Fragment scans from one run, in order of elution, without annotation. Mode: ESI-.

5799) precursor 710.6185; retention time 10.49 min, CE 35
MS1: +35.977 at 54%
| m/z | rel. int. |
|---|---|
| 293.007 | 100 |
| 566.055 | 90 |
| 216.186 | 84 |
| 165.107 | 82 |
| 146.827 | 77 |
| 224.973 | 76 |
| 139.021 | 74 |
| 465.825 | 72 |
| 294.109 | 71 |

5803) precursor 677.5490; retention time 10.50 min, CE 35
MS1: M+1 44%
| m/z | rel. int. |
|---|---|
| 677.549 | 100 |
| 365.247 | 5 |
| 389.246 | 4 |
| 425.265 | 1 |
| 286.887 | 1 |
| 661.299 | 1 |
| 630.302 | 1 |
| 162.005 | 1 |
| 174.903 | 1 |

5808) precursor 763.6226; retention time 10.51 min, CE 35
| m/z | rel. int. |
|---|---|
| 627.518 | 100 |
| 717.567 | 60 |
| 701.536 | 8 |
| 112.985 | 6 |
| 609.508 | 3 |
| 699.557 | 3 |
| 645.527 | 1 |

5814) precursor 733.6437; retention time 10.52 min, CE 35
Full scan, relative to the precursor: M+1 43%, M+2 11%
| m/z | rel. int. |
|---|---|
| 627.518 | 100 |
| 687.575 | 77 |
| 687.431 | 22 |
| 648.622 | 20 |
| 669.565 | 13 |
| 450.477 | 13 |
| 369.653 | 12 |
| 447.883 | 10 |
| 279.005 | 10 |
| 226.769 | 10 |

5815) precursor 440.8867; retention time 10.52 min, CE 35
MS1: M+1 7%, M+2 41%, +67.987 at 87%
| m/z | rel. int. |
|---|---|
| 174.955 | 100 |
| 304.913 | 93 |
| 146.960 | 35 |
| 184.084 | 5 |
| 289.025 | 4 |
| 290.950 | 4 |
| 298.277 | 4 |

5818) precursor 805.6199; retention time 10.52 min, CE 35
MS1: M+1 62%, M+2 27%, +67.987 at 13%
| m/z | rel. int. |
|---|---|
| 630.522 | 100 |
| 762.617 | 91 |
| 629.522 | 54 |
| 158.975 | 45 |
| 628.520 | 42 |
| 100.933 | 34 |
| 115.920 | 26 |
| 672.529 | 9 |
| 606.250 | 9 |
| 456.266 | 8 |

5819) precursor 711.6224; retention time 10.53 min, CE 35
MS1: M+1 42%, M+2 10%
| m/z | rel. int. |
|---|---|
| 304.914 | 100 |
| 174.956 | 63 |
| 440.888 | 39 |
| 277.093 | 27 |
| 328.127 | 25 |
| 250.122 | 23 |
| 608.435 | 23 |
| 499.241 | 23 |
| 307.161 | 22 |
| 125.086 | 21 |

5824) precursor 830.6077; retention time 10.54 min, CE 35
| m/z | rel. int. |
|---|---|
| 112.985 | 100 |
| 623.792 | 79 |
| 435.712 | 77 |
| 478.021 | 67 |
| 354.357 | 64 |
| 368.221 | 63 |
| 197.891 | 62 |
| 176.929 | 58 |
| 118.146 | 52 |
| 98.045 | 48 |

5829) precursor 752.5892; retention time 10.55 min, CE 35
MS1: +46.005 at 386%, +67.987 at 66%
| m/z | rel. int. |
|---|---|
| 706.495 | 100 |
| 378.710 | 59 |
| 326.082 | 57 |
| 562.723 | 52 |
| 301.002 | 51 |
| 460.898 | 48 |
| 434.067 | 47 |
| 197.794 | 47 |
| 102.956 | 46 |
| 120.105 | 44 |

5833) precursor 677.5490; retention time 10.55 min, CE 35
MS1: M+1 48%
| m/z | rel. int. |
|---|---|
| 677.549 | 100 |
| 389.247 | 3 |
| 365.247 | 3 |
| 145.079 | 1 |
| 267.268 | 1 |
| 450.088 | 1 |
| 237.052 | 1 |
| 188.858 | 1 |
| 198.817 | 1 |
| 405.409 | 1 |

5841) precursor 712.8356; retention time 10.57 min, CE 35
| m/z | rel. int. |
|---|---|
| 304.914 | 100 |
| 174.956 | 75 |
| 372.901 | 27 |
| 440.889 | 24 |
| 510.353 | 15 |
| 392.681 | 14 |
| 128.948 | 14 |
| 83.053 | 12 |

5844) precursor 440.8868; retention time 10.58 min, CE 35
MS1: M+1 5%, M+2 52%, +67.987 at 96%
| m/z | rel. int. |
|---|---|
| 174.955 | 100 |
| 304.912 | 87 |
| 146.960 | 28 |
| 166.073 | 5 |
| 346.099 | 5 |
| 347.350 | 4 |
| 245.746 | 4 |

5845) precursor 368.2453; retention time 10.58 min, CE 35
| m/z | rel. int. |
|---|---|
| 324.091 | 100 |
| 296.097 | 66 |
| 224.075 | 48 |
| 152.021 | 47 |
| 111.976 | 41 |
| 172.968 | 36 |
| 335.376 | 35 |
| 242.116 | 32 |
| 79.084 | 31 |

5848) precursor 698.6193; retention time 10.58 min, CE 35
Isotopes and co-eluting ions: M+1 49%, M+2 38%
| m/z | rel. int. |
|---|---|
| 698.621 | 100 |
| 164.927 | 97 |
| 125.095 | 84 |
| 385.348 | 80 |
| 463.495 | 78 |
| 462.853 | 74 |
| 619.864 | 70 |
| 390.389 | 69 |
| 195.070 | 64 |
| 112.938 | 62 |

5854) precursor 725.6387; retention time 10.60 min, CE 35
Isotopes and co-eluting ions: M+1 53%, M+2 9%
| m/z | rel. int. |
|---|---|
| 438.906 | 100 |
| 529.642 | 96 |
| 621.358 | 88 |
| 185.126 | 84 |
| 295.982 | 82 |
| 433.757 | 82 |
| 127.957 | 79 |
| 91.982 | 77 |
| 238.041 | 77 |

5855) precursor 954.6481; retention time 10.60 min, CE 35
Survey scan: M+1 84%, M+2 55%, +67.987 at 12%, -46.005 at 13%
| m/z | rel. int. |
|---|---|
| 910.645 | 100 |
| 778.540 | 34 |
| 820.585 | 21 |
| 936.953 | 11 |
| 533.341 | 9 |
| 840.654 | 9 |
| 688.488 | 9 |
| 554.827 | 8 |
| 444.147 | 8 |
| 274.345 | 8 |

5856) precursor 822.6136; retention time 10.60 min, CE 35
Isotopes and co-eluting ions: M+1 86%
| m/z | rel. int. |
|---|---|
| 158.975 | 100 |
| 100.933 | 90 |
| 516.235 | 37 |
| 677.380 | 34 |
| 207.902 | 34 |
| 607.032 | 33 |
| 428.338 | 31 |
| 579.674 | 31 |
| 603.875 | 31 |
| 244.054 | 28 |

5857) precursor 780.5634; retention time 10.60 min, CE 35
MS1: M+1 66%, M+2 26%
| m/z | rel. int. |
|---|---|
| 174.955 | 100 |
| 304.912 | 96 |
| 595.647 | 75 |
| 457.493 | 74 |
| 186.031 | 69 |
| 664.498 | 67 |
| 191.068 | 61 |
| 143.886 | 60 |
| 252.128 | 59 |
| 139.930 | 52 |

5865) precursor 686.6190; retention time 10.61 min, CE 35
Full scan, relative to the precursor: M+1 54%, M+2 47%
| m/z | rel. int. |
|---|---|
| 125.054 | 100 |
| 282.285 | 94 |
| 506.072 | 90 |
| 115.098 | 87 |
| 374.998 | 87 |
| 105.928 | 86 |

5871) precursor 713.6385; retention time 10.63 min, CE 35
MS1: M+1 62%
| m/z | rel. int. |
|---|---|
| 577.356 | 100 |
| 592.876 | 79 |
| 226.911 | 73 |
| 412.440 | 72 |
| 636.921 | 67 |
| 519.098 | 63 |
| 213.176 | 62 |
| 148.152 | 62 |
| 87.977 | 59 |
| 145.120 | 59 |

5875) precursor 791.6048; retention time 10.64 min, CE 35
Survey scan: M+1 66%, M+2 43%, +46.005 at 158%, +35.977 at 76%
| m/z | rel. int. |
|---|---|
| 655.550 | 100 |
| 745.599 | 68 |
| 627.518 | 36 |
| 228.767 | 13 |
| 498.488 | 12 |
| 574.804 | 11 |
| 147.099 | 11 |
| 217.119 | 11 |
| 169.130 | 10 |
| 124.998 | 8 |

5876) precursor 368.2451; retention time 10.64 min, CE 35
| m/z | rel. int. |
|---|---|
| 324.092 | 100 |
| 296.096 | 58 |
| 264.034 | 38 |
| 224.075 | 34 |
| 228.961 | 34 |
| 99.882 | 30 |
| 69.005 | 30 |
| 85.964 | 29 |
| 298.089 | 28 |
| 330.736 | 28 |

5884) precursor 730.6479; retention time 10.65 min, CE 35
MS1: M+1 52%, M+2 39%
| m/z | rel. int. |
|---|---|
| 684.436 | 100 |
| 552.339 | 69 |
| 462.288 | 63 |
| 594.385 | 50 |
| 730.649 | 25 |
| 692.216 | 12 |
| 447.278 | 11 |
| 111.011 | 10 |
| 228.234 | 9 |
| 335.221 | 8 |

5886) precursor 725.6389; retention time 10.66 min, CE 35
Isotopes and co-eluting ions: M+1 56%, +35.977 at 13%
| m/z | rel. int. |
|---|---|
| 166.004 | 100 |
| 510.809 | 94 |
| 125.135 | 92 |
| 595.673 | 92 |
| 422.179 | 88 |

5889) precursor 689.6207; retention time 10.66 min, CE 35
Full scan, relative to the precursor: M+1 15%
| m/z | rel. int. |
|---|---|
| 553.335 | 100 |
| 614.680 | 40 |
| 643.385 | 39 |
| 125.053 | 36 |
| 552.325 | 28 |

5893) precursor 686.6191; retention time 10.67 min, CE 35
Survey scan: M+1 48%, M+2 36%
| m/z | rel. int. |
|---|---|
| 686.619 | 100 |
| 508.324 | 68 |
| 640.424 | 41 |
| 484.166 | 31 |
| 125.122 | 30 |
| 82.005 | 29 |
| 81.997 | 27 |
| 120.118 | 25 |

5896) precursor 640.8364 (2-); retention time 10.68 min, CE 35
| m/z | rel. int. |
|---|---|
| 173.410 | 100 |
| 147.317 | 62 |
| 174.955 | 59 |
| 147.307 | 52 |
| 300.901 | 51 |
| 173.400 | 47 |
| 368.887 | 42 |
| 232.913 | 42 |
| 147.336 | 32 |
| 147.289 | 32 |

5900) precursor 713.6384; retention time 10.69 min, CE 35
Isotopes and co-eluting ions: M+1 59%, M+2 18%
| m/z | rel. int. |
|---|---|
| 667.411 | 100 |
| 577.360 | 92 |
| 221.155 | 64 |
| 462.205 | 49 |
| 136.150 | 40 |
| 84.080 | 39 |
| 217.049 | 36 |

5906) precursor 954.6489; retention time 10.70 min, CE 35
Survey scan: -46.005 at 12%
| m/z | rel. int. |
|---|---|
| 909.645 | 100 |
| 777.545 | 36 |
| 819.579 | 16 |
| 891.642 | 6 |
| 934.865 | 6 |
| 833.283 | 6 |
| 290.054 | 5 |
| 238.020 | 5 |
| 422.877 | 5 |
| 223.065 | 4 |

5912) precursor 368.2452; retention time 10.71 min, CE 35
| m/z | rel. int. |
|---|---|
| 324.092 | 100 |
| 224.076 | 83 |
| 296.097 | 73 |
| 241.037 | 36 |
| 199.044 | 35 |
| 120.880 | 35 |
| 245.127 | 34 |
| 128.076 | 34 |
| 61.073 | 33 |
| 70.071 | 32 |

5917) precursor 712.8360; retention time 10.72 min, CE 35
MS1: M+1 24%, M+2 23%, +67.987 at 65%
| m/z | rel. int. |
|---|---|
| 304.915 | 100 |
| 174.956 | 62 |
| 440.889 | 31 |
| 372.903 | 28 |
| 339.381 | 17 |
| 195.989 | 15 |
| 215.996 | 14 |
| 98.020 | 14 |

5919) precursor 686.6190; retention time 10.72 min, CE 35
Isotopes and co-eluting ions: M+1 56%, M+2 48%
| m/z | rel. int. |
|---|---|
| 640.420 | 100 |
| 508.324 | 85 |
| 473.378 | 53 |
| 375.957 | 51 |
| 299.190 | 49 |
| 462.281 | 49 |
| 209.067 | 45 |
| 214.014 | 45 |
| 375.240 | 41 |
| 188.229 | 41 |

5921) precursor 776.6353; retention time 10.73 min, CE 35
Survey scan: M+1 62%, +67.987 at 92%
| m/z | rel. int. |
|---|---|
| 112.985 | 100 |
| 758.654 | 54 |
| 239.790 | 48 |
| 164.926 | 45 |
| 237.070 | 43 |
| 117.902 | 29 |
| 93.917 | 25 |
| 109.960 | 25 |

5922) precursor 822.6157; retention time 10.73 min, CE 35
| m/z | rel. int. |
|---|---|
| 158.975 | 100 |
| 100.933 | 82 |
| 115.920 | 71 |
| 269.167 | 53 |
| 462.737 | 49 |
| 278.120 | 46 |
| 264.064 | 45 |
| 130.128 | 36 |
| 98.896 | 30 |

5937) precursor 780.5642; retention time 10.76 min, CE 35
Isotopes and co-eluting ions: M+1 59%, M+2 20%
| m/z | rel. int. |
|---|---|
| 304.913 | 100 |
| 176.207 | 50 |
| 536.124 | 47 |
| 456.196 | 44 |
| 463.882 | 42 |
| 160.977 | 39 |
| 151.016 | 36 |
| 118.872 | 33 |

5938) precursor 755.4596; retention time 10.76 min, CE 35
| m/z | rel. int. |
|---|---|
| 577.358 | 100 |
| 709.455 | 96 |
| 619.407 | 58 |
| 336.143 | 34 |
| 188.139 | 30 |
| 138.105 | 29 |
| 122.049 | 24 |
| 116.877 | 23 |
| 93.077 | 19 |
| 106.027 | 19 |

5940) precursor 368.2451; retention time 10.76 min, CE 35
| m/z | rel. int. |
|---|---|
| 324.092 | 100 |
| 224.076 | 76 |
| 296.097 | 68 |
| 344.743 | 47 |
| 358.412 | 46 |
| 144.011 | 42 |
| 118.139 | 40 |
| 133.103 | 39 |
| 123.838 | 39 |
| 119.932 | 38 |

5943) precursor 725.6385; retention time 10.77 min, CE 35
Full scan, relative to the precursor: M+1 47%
| m/z | rel. int. |
|---|---|
| 677.238 | 100 |
| 405.951 | 90 |
| 205.858 | 82 |
| 266.778 | 80 |
| 159.079 | 79 |
| 269.126 | 75 |
| 406.831 | 75 |

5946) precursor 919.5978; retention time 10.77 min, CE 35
| m/z | rel. int. |
|---|---|
| 741.604 | 100 |
| 873.699 | 30 |
| 100.933 | 4 |
| 609.508 | 4 |
| 741.526 | 3 |
| 115.920 | 3 |
| 759.609 | 3 |
| 627.518 | 3 |
| 471.746 | 2 |
| 667.069 | 2 |

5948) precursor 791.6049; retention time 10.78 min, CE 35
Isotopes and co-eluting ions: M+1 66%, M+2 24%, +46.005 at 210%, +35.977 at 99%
| m/z | rel. int. |
|---|---|
| 655.549 | 100 |
| 745.599 | 77 |
| 627.517 | 21 |
| 271.089 | 9 |
| 578.878 | 9 |
| 286.224 | 9 |
| 437.879 | 8 |
| 657.066 | 8 |
| 261.191 | 8 |
| 174.164 | 8 |

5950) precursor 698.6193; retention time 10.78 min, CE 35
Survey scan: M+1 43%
| m/z | rel. int. |
|---|---|
| 652.655 | 100 |
| 329.162 | 82 |
| 516.768 | 82 |
| 291.322 | 75 |
| 164.927 | 74 |
| 383.000 | 74 |
| 650.566 | 68 |
| 439.178 | 68 |
| 457.985 | 61 |

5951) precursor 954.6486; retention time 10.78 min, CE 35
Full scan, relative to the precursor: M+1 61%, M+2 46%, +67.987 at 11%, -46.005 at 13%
| m/z | rel. int. |
|---|---|
| 909.645 | 100 |
| 777.543 | 30 |
| 819.578 | 13 |
| 581.817 | 5 |
| 856.439 | 5 |
| 468.153 | 4 |
| 437.116 | 4 |
| 445.486 | 4 |
| 115.909 | 3 |
| 152.011 | 3 |

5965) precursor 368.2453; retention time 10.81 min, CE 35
| m/z | rel. int. |
|---|---|
| 324.092 | 100 |
| 224.076 | 69 |
| 296.097 | 52 |
| 223.025 | 38 |
| 63.896 | 36 |
| 133.009 | 35 |
| 149.072 | 32 |
| 75.987 | 30 |

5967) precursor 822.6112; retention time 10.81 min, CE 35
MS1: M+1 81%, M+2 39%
| m/z | rel. int. |
|---|---|
| 461.883 | 100 |
| 552.609 | 79 |
| 260.842 | 76 |
| 216.805 | 71 |
| 354.111 | 69 |
| 337.869 | 67 |
| 235.959 | 64 |
| 197.941 | 59 |
| 111.964 | 50 |
| 109.059 | 47 |

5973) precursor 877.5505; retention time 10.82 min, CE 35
| m/z | rel. int. |
|---|---|
| 699.558 | 100 |
| 741.604 | 74 |
| 831.654 | 74 |
| 609.508 | 5 |
| 627.518 | 4 |
| 815.622 | 3 |
| 741.682 | 3 |
| 100.933 | 2 |
| 158.974 | 2 |
| 699.486 | 2 |

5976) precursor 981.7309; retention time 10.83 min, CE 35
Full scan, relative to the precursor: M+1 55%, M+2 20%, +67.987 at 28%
| m/z | rel. int. |
|---|---|
| 281.247 | 100 |
| 913.744 | 79 |
| 935.673 | 70 |
| 112.985 | 45 |
| 299.257 | 28 |
| 563.504 | 23 |
| 695.966 | 21 |
| 382.145 | 19 |
| 217.085 | 15 |

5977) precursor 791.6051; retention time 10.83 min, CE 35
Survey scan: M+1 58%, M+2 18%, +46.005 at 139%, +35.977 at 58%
| m/z | rel. int. |
|---|---|
| 655.549 | 100 |
| 745.599 | 78 |
| 627.518 | 57 |
| 729.568 | 15 |
| 308.370 | 12 |
| 317.683 | 11 |
| 486.230 | 11 |
| 536.232 | 10 |
| 305.822 | 10 |
| 269.903 | 10 |

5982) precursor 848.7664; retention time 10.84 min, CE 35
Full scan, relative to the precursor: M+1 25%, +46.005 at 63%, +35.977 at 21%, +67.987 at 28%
| m/z | rel. int. |
|---|---|
| 848.765 | 100 |
| 670.569 | 51 |
| 282.250 | 48 |
| 281.246 | 36 |
| 802.666 | 29 |
| 226.953 | 15 |
| 492.799 | 14 |
| 358.775 | 14 |
| 266.072 | 14 |
| 109.951 | 10 |

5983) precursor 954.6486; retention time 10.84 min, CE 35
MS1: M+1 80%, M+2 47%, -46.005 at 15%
| m/z | rel. int. |
|---|---|
| 909.646 | 100 |
| 777.547 | 36 |
| 819.581 | 14 |
| 776.545 | 7 |
| 909.738 | 7 |
| 891.627 | 6 |
| 802.569 | 6 |
| 642.657 | 5 |
| 512.210 | 5 |
| 223.946 | 4 |

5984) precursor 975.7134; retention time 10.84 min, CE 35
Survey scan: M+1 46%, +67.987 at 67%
| m/z | rel. int. |
|---|---|
| 975.713 | 100 |
| 383.210 | 39 |
| 411.205 | 17 |
| 797.568 | 11 |
| 381.192 | 10 |
| 422.248 | 7 |
| 279.222 | 7 |
| 528.751 | 6 |
| 205.949 | 6 |
| 156.929 | 5 |

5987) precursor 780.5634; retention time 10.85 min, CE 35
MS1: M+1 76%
| m/z | rel. int. |
|---|---|
| 174.955 | 100 |
| 662.569 | 86 |
| 159.079 | 64 |
| 134.925 | 56 |
| 109.852 | 44 |

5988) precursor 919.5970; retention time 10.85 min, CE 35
| m/z | rel. int. |
|---|---|
| 741.604 | 100 |
| 873.701 | 34 |
| 158.974 | 5 |
| 100.933 | 5 |
| 609.507 | 4 |
| 627.519 | 3 |
| 741.528 | 2 |
| 300.729 | 2 |
| 505.836 | 2 |
| 590.969 | 1 |

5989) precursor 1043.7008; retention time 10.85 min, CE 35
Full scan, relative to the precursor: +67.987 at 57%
| m/z | rel. int. |
|---|---|
| 975.714 | 100 |
| 174.955 | 21 |
| 411.205 | 20 |
| 383.210 | 13 |
| 713.813 | 13 |
| 585.510 | 12 |
| 604.202 | 12 |
| 966.080 | 12 |
| 361.350 | 11 |
| 954.683 | 11 |

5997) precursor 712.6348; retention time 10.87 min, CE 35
| m/z | rel. int. |
|---|---|
| 304.915 | 100 |
| 174.956 | 35 |
| 440.888 | 31 |
| 372.904 | 29 |
| 334.787 | 26 |
| 302.842 | 23 |
| 254.220 | 23 |
| 246.068 | 22 |
| 204.018 | 21 |
| 201.082 | 21 |

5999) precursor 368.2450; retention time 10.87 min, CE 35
| m/z | rel. int. |
|---|---|
| 324.091 | 100 |
| 224.076 | 81 |
| 296.097 | 52 |
| 345.248 | 42 |
| 358.917 | 36 |
| 154.971 | 36 |

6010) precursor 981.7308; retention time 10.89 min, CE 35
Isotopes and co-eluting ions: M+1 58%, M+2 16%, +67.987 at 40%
| m/z | rel. int. |
|---|---|
| 913.744 | 100 |
| 281.247 | 90 |
| 935.666 | 82 |
| 563.495 | 37 |
| 509.017 | 28 |
| 402.436 | 26 |
| 291.207 | 26 |
| 253.034 | 26 |
| 602.839 | 25 |
| 112.985 | 25 |

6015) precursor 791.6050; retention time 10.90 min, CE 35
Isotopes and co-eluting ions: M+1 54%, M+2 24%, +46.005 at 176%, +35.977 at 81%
| m/z | rel. int. |
|---|---|
| 655.549 | 100 |
| 745.599 | 69 |
| 627.519 | 43 |
| 699.558 | 13 |
| 691.446 | 13 |
| 328.726 | 10 |
| 155.205 | 9 |
| 149.158 | 8 |
| 131.044 | 7 |
| 103.888 | 6 |

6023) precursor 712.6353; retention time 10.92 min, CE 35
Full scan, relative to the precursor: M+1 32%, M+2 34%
| m/z | rel. int. |
|---|---|
| 304.915 | 100 |
| 174.956 | 53 |
| 177.221 | 22 |
| 372.902 | 21 |
| 419.035 | 21 |
| 97.930 | 21 |

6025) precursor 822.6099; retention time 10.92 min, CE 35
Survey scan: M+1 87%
| m/z | rel. int. |
|---|---|
| 459.921 | 100 |
| 451.121 | 93 |
| 576.917 | 86 |
| 429.485 | 85 |
| 253.993 | 74 |
| 249.114 | 74 |
| 227.894 | 73 |
| 227.930 | 70 |
| 247.225 | 69 |
| 127.083 | 61 |

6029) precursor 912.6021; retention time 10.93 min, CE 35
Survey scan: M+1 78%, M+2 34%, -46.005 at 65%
| m/z | rel. int. |
|---|---|
| 866.597 | 100 |
| 776.547 | 26 |
| 759.526 | 6 |
| 221.957 | 4 |
| 205.125 | 4 |
| 140.905 | 3 |
| 109.882 | 3 |
| 120.048 | 3 |

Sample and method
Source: Homo sapiens
Acquired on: Obitrap ID-X Tribrid
Material: tibial bone
Method: HILIC, negative ESI, metabolomics
Decomposition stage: Skeletonised
Time: 790 days post-mortem
Clinical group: deceased body donor
Title: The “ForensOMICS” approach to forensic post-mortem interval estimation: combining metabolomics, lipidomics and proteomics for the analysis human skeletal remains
